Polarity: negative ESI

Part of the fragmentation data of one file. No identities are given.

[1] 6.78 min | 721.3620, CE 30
    397.134	999

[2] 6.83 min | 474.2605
    474.261	999

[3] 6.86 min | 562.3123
    562.312	999

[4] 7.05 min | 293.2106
    293.211	999

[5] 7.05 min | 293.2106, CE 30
    171.099	636
    275.198	999
    293.210	522

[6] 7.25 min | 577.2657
    577.267	999

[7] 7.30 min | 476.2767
    476.277	999

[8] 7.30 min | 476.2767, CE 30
    279.231	999
    476.271	289

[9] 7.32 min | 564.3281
    291.195	208
    292.198	37
    564.329	999

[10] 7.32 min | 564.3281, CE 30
    279.230	999

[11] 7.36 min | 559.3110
    520.266	28
    521.268	7
    559.312	999

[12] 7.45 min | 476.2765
    476.277	999

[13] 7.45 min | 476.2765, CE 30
    279.231	999
    476.275	320

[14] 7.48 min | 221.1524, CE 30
    72.201	32
    96.862	39
    221.152	999

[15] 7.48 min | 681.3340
    221.152	131
    222.156	17
    671.301	16
    672.305	5
    673.298	6
    681.335	999

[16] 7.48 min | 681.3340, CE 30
    101.058	999
    143.105	725

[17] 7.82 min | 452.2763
    452.277	999

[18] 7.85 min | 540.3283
    540.329	999

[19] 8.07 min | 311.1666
    311.167	999

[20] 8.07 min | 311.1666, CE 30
    96.860	174
    311.165	999

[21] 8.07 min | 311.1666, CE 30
    311.166	999

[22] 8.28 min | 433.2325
    433.233	999

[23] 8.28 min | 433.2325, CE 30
    152.993	999

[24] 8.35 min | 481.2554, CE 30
    245.040	999

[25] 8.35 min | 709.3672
    481.255	93
    482.258	17
    709.369	999

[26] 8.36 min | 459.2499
    459.250	999

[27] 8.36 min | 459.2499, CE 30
    277.214	999
    459.250	199

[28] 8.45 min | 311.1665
    311.167	999

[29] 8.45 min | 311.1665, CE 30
    311.167	999

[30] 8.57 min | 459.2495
    459.250	999
